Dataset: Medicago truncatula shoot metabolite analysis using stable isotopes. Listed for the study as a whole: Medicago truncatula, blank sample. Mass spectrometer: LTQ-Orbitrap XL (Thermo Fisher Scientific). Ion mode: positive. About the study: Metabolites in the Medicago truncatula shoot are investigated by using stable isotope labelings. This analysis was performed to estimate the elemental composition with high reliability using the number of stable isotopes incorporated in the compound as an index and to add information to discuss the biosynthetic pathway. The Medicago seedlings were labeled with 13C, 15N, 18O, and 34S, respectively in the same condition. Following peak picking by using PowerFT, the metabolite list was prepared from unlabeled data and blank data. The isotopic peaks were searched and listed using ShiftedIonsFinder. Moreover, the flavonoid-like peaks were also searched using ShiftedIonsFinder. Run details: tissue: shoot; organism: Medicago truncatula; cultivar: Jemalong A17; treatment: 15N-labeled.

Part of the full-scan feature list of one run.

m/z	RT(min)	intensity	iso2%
349.150	21.91	4.8e5	3
384.187	21.91	4.6e5	-
389.142	21.91	2.3e5	-
681.278	21.91	2.1e5	22
412.218	21.91	1.6e5	-
275.066	21.91	1.6e5	-
685.265	21.91	1.3e5	-
468.245	21.94	3.9e5	-
289.165	21.94	3.6e5	-
381.249	21.94	2.1e5	-
431.156	21.94	2.0e5	-
448.182	21.94	1.9e5	-
376.179	21.94	1.6e5	-
367.160	21.94	1.4e5	-
175.538	21.94	1.3e5	-
504.164	21.94	1.3e5	-
451.218	21.94	1.1e5	-
423.163	21.97	4.5e5	-
514.219	21.97	3.0e5	55
439.128	21.97	2.8e5	-
517.210	21.97	2.7e5	-
402.140	21.97	2.4e5	-
401.181	21.97	2.3e5	-
403.137	21.97	1.8e5	-
506.224	21.97	1.7e5	-
485.134	21.97	1.2e5	-
446.239	21.97	1.2e5	-
471.187	21.97	1.2e5	-
342.213	22.00	7.3e5	-
163.133	22.00	5.3e5	-
364.197	22.03	5.8e5	-
369.153	22.03	2.8e5	-
185.117	22.03	1.4e5	-
392.229	22.03	1.3e5	-
182.081	22.06	6.4e5	-
339.150	22.06	4.4e5	-
183.078	22.06	3.8e5	-
343.127	22.06	3.6e5	44
303.134	22.06	3.4e5	48
366.203	22.06	2.7e5	45
417.119	22.06	2.6e5	-
338.153	22.06	2.4e5	-
651.267	22.06	1.6e5	-
304.131	22.06	1.6e5	-
344.124	22.06	1.5e5	-
200.563	22.06	1.4e5	-
367.200	22.06	1.2e5	-
575.179	22.09	3.6e5	-
296.090	22.09	1.9e5	-
229.084	22.09	1.3e5	-
574.182	22.09	1.3e5	-
572.189	22.09	1.3e5	-
469.265	22.12	2.6e5	-
406.148	22.12	2.5e5	-
405.151	22.12	2.2e5	-
374.145	22.12	1.7e5	-
318.192	22.12	1.7e5	-
376.179	22.12	1.7e5	-
371.111	22.12	1.2e5	-
512.204	22.12	1.2e5	34
861.189	22.16	1.9e5	-
452.213	22.19	2.0e5	-
445.171	22.19	1.9e5	-
167.107	22.19	1.7e5	-
347.171	22.19	1.5e5	-
462.198	22.19	1.5e5	-
329.160	22.23	4.6e5	-
408.187	22.23	3.4e5	-
355.139	22.23	3.3e5	-
624.287	22.23	2.9e5	-
418.172	22.23	2.4e5	-
413.143	22.23	2.1e5	-
423.127	22.23	1.3e5	-
546.209	22.26	1.9e5	44
549.200	22.26	1.6e5	-
475.218	22.30	4.3e5	-
457.208	22.30	3.8e5	-
621.238	22.30	2.9e5	-
497.200	22.30	2.6e5	-
471.135	22.30	2.4e5	-
319.105	22.30	2.2e5	-
339.093	22.30	1.8e5	-
519.317	22.30	1.4e5	-
271.102	22.37	6.9e5	-
548.308	22.37	5.5e5	-
371.207	22.37	2.9e5	-
471.177	22.37	1.9e5	-
538.229	22.37	1.8e5	-
469.183	22.37	1.6e5	-
857.418	22.37	1.5e5	-
516.229	22.37	1.3e5	-
147.138	22.40	2.1e5	-
245.115	22.40	1.7e5	-
428.213	22.40	1.3e5	-
129.128	22.40	1.1e5	-
244.118	22.40	1.1e5	-
477.190	22.44	5.5e5	-
315.136	22.44	4.8e5	-
522.247	22.44	2.4e5	-
576.324	22.44	2.3e5	-
499.172	22.44	1.7e5	-
581.279	22.44	1.1e5	-
450.198	22.47	3.2e5	-
373.150	22.47	2.0e5	-
415.161	22.47	1.7e5	-
217.073	22.50	6.7e5	-
433.139	22.50	2.2e5	-
546.240	22.50	2.1e5	-
579.136	22.50	2.0e5	-
455.153	22.50	1.5e5	-
478.229	22.50	1.4e5	-
440.250	22.53	7.2e5	-
473.203	22.53	5.2e5	-
634.308	22.53	3.6e5	-
789.377	22.53	2.5e5	-
617.282	22.53	2.3e5	-
806.403	22.53	2.3e5	-
359.171	22.53	1.6e5	-
400.150	22.53	1.5e5	-
715.328	22.53	1.3e5	-
639.264	22.53	1.2e5	-
455.228	22.53	1.2e5	-
322.142	22.57	7.6e5	18
231.050	22.57	4.9e5	-
119.107	22.57	4.8e5	-
223.571	22.57	4.7e5	-
778.372	22.57	4.3e5	-
379.101	22.57	3.3e5	-
750.341	22.57	2.9e5	-
603.230	22.57	2.7e5	-
714.335	22.57	2.7e5	-
761.345	22.57	2.6e5	-
697.308	22.57	2.0e5	-
127.039	22.57	1.9e5	-
740.299	22.57	1.8e5	-
461.109	22.57	1.8e5	-
687.299	22.57	1.7e5	-
755.296	22.57	1.7e5	-
402.177	22.57	1.6e5	-
182.082	22.57	1.5e5	-
783.328	22.57	1.5e5	-
679.370	22.57	1.5e5	-
145.050	22.57	1.5e5	-
343.127	22.57	1.4e5	-
858.450	22.57	1.4e5	-
212.063	22.57	1.3e5	-
517.317	22.57	1.2e5	-
455.192	22.57	1.2e5	-
371.207	22.60	1.6e5	-
872.429	22.60	1.2e5	-
305.150	22.63	2.0e5	-
535.201	22.63	1.9e5	-
407.124	22.63	1.5e5	-
349.150	22.63	1.5e5	-
276.086	22.63	1.2e5	-
517.171	22.67	3.4e5	-
552.208	22.67	2.3e5	-
609.146	22.70	2.4e5	-
452.213	22.70	1.6e5	-
492.245	22.74	3.9e5	-
701.260	22.74	3.3e5	9
697.273	22.74	1.7e5	-
475.218	22.74	1.6e5	-
700.263	22.74	1.6e5	-
354.176	22.77	5.9e5	-
359.132	22.77	2.5e5	-
208.565	22.77	1.5e5	-
366.176	22.81	6.5e5	-
527.247	22.81	5.7e5	-
550.323	22.81	4.0e5	-
272.110	22.81	3.2e5	-
371.132	22.81	2.7e5	-
214.565	22.81	1.8e5	-
373.223	22.81	1.3e5	-
477.140	22.81	1.3e5	-
415.158	22.84	7.3e5	-
236.578	22.84	3.0e5	-
127.112	22.84	2.1e5	-
109.101	22.84	1.5e5	-
167.013	22.88	2.7e5	-
521.333	22.88	1.4e5	-
306.192	22.92	2.1e5	-
181.123	22.92	2.0e5	-
783.178	22.92	1.8e5	-
989.497	22.92	1.8e5	-
203.057	22.96	5.4e5	-
530.131	22.98	1.8e5	-
328.597	22.98	1.3e5	-
473.203	23.01	4.3e5	-
384.196	23.01	4.0e5	-
455.192	23.01	2.7e5	-
445.171	23.01	2.6e5	-
618.241	23.01	2.4e5	-
367.153	23.01	1.7e5	-
558.210	23.01	1.4e5	-
411.125	23.01	1.4e5	-
561.201	23.01	1.2e5	-
769.199	23.01	1.2e5	-
183.186	23.04	6.7e5	-
771.261	23.04	5.5e5	8
935.365	23.04	4.9e5	-
384.199	23.04	3.6e5	-
384.177	23.04	3.5e5	-
384.175	23.04	3.4e5	-
384.203	23.04	2.3e5	-
426.198	23.04	2.2e5	-
1121.450	23.04	2.2e5	-
367.168	23.04	2.0e5	-
379.151	23.04	1.7e5	-
384.167	23.04	1.7e5	-
367.149	23.04	1.6e5	-
384.163	23.04	1.4e5	-
442.193	23.04	1.3e5	-
389.129	23.04	1.2e5	-
349.157	23.04	1.2e5	-
1137.415	23.04	1.1e5	-
313.129	23.06	7.1e5	-
213.040	23.06	5.3e5	-
405.117	23.06	4.7e5	10
227.128	23.06	4.3e5	-
105.018	23.06	4.1e5	-
405.108	23.06	4.0e5	12
777.278	23.06	3.5e5	-
414.271	23.06	2.5e5	-
443.190	23.06	2.1e5	-
212.063	23.06	2.1e5	-
778.373	23.06	1.9e5	-
153.055	23.06	1.7e5	-
787.234	23.06	1.5e5	-
497.115	23.06	1.4e5	-
109.029	23.06	1.3e5	-
948.373	23.06	1.3e5	-
597.204	23.06	1.3e5	-
485.224	23.06	1.1e5	-
781.312	23.09	6.5e5	7
395.192	23.09	5.2e5	-
223.571	23.09	2.8e5	-
421.080	23.09	2.7e5	-
582.219	23.09	2.0e5	-
765.296	23.09	1.8e5	-
399.142	23.14	4.7e5	-
609.219	23.14	2.9e5	-
797.277	23.14	2.2e5	-
626.246	23.14	2.1e5	-
595.227	23.14	1.2e5	-
542.215	23.16	7.6e5	-
545.206	23.16	4.3e5	-
544.209	23.16	3.3e5	-
543.211	23.16	2.9e5	-
605.318	23.16	2.1e5	-
807.328	23.19	7.9e5	10
412.150	23.19	7.2e5	-
357.155	23.19	5.9e5	-
431.123	23.19	4.8e5	-
823.292	23.19	3.8e5	-
829.310	23.19	3.6e5	-
109.101	23.19	3.5e5	-
431.132	23.19	3.0e5	-
236.579	23.19	2.8e5	-
447.096	23.19	2.5e5	-
437.141	23.19	1.9e5	-
608.235	23.19	1.6e5	-
225.071	23.19	1.4e5	-
469.206	23.19	1.4e5	-
585.235	23.19	1.3e5	-
804.320	23.19	1.2e5	-
699.290	23.19	1.2e5	-
477.190	23.21	6.0e5	-
469.265	23.24	6.4e5	-
413.203	23.24	3.2e5	-
329.160	23.24	2.8e5	-
486.292	23.24	2.4e5	-
425.182	23.24	1.4e5	-
167.107	23.24	1.3e5	-
491.247	23.24	1.3e5	-
251.149	23.24	1.2e5	-
249.110	23.26	3.6e5	-
813.189	23.26	3.6e5	9
347.171	23.26	2.3e5	-
248.113	23.26	1.4e5	-
205.071	23.26	1.1e5	-
430.172	23.32	1.8e5	-
424.224	23.35	1.8e5	-
619.203	23.35	1.2e5	-
467.250	23.38	7.3e5	5
442.229	23.38	5.7e5	-
182.191	23.38	5.3e5	-
425.203	23.38	3.7e5	-
347.139	23.38	3.1e5	-
447.185	23.38	2.2e5	-
470.261	23.38	1.8e5	-
307.103	23.38	1.4e5	-
345.145	23.38	1.2e5	-
236.579	23.40	3.8e5	-
451.218	23.40	2.7e5	-
468.246	23.40	1.8e5	-
830.404	23.40	1.6e5	-
469.206	23.40	1.2e5	-
127.112	23.43	5.0e5	-
431.123	23.43	4.8e5	4
109.101	23.43	4.1e5	-
608.235	23.43	3.7e5	-
216.567	23.43	3.3e5	-
662.325	23.43	3.2e5	-
431.132	23.43	2.7e5	8
804.319	23.43	2.3e5	-
823.292	23.43	2.2e5	-
207.138	23.43	2.2e5	-
447.096	23.43	2.0e5	-
1014.441	23.43	1.6e5	-
829.310	23.43	1.5e5	-
667.280	23.43	1.5e5	-
526.220	23.43	1.4e5	-
947.435	23.43	1.1e5	-
555.266	23.45	3.7e5	-
622.272	23.45	2.9e5	-
572.293	23.45	1.9e5	-
683.314	23.45	1.2e5	-
529.211	23.45	1.2e5	-
458.224	23.48	2.5e5	-
441.197	23.48	2.4e5	-
354.176	23.48	2.3e5	-
463.180	23.48	2.2e5	-
445.171	23.48	1.3e5	-
653.275	23.51	1.9e5	-
649.288	23.51	1.5e5	53
652.279	23.51	1.3e5	-
359.132	23.51	1.3e5	-
349.186	23.54	1.3e5	-
431.192	23.54	1.3e5	-
395.192	23.57	7.4e5	-
377.181	23.57	2.7e5	-
417.174	23.57	1.5e5	-
589.193	23.61	4.4e5	-
624.230	23.61	2.7e5	-
769.199	23.61	2.5e5	-
475.218	23.61	1.6e5	-
493.135	23.61	1.4e5	-
499.240	23.61	1.1e5	-
753.167	23.64	7.7e5	10
484.240	23.64	2.1e5	-
236.063	23.64	1.9e5	-
379.139	23.64	1.7e5	-
401.181	23.64	1.4e5	-
209.154	23.67	4.6e5	-
451.218	23.67	3.7e5	-
416.265	23.67	3.5e5	-
416.164	23.67	2.8e5	-
393.189	23.67	2.4e5	-
468.245	23.67	1.5e5	-
496.276	23.67	1.3e5	-
153.128	23.70	1.7e5	-
352.202	23.70	1.6e5	-
397.150	23.70	1.5e5	-
306.147	23.74	7.2e5	26
627.313	23.74	4.0e5	-
483.281	23.74	2.2e5	-
609.219	23.74	1.9e5	-
1253.618	23.74	1.8e5	-
555.266	23.74	1.7e5	-
329.126	23.74	1.5e5	-
572.292	23.74	1.5e5	-
125.986	23.74	1.5e5	-
350.208	23.74	1.4e5	-
158.003	23.74	1.4e5	-
203.122	23.74	1.3e5	-
294.192	23.74	1.2e5	-
521.333	23.77	2.7e5	-
167.013	23.77	2.4e5	-
492.245	23.77	1.6e5	-
543.315	23.77	1.2e5	-
698.284	23.80	6.2e5	-
412.223	23.80	5.8e5	-
366.168	23.80	3.8e5	-
696.288	23.80	3.1e5	-
365.171	23.80	2.6e5	-
391.197	23.80	2.4e5	-
426.234	23.80	2.2e5	-
411.226	23.80	2.1e5	-
410.229	23.80	1.7e5	-
321.145	23.80	1.7e5	-
634.329	23.80	1.4e5	-
389.147	23.80	1.2e5	-
409.207	23.84	3.2e5	-
354.176	23.84	2.3e5	-
441.197	23.84	2.0e5	-
559.185	23.84	1.9e5	-
638.209	23.84	1.2e5	-
229.073	23.87	6.5e5	-
464.250	23.87	5.0e5	-
231.050	23.87	4.8e5	-
517.317	23.87	3.3e5	7
374.218	23.87	3.1e5	-
135.117	23.87	2.7e5	-
679.370	23.87	2.6e5	-
720.309	23.87	2.4e5	-
696.397	23.87	2.4e5	-
127.039	23.87	2.2e5	-
703.282	23.87	2.1e5	-
383.171	23.87	2.0e5	-
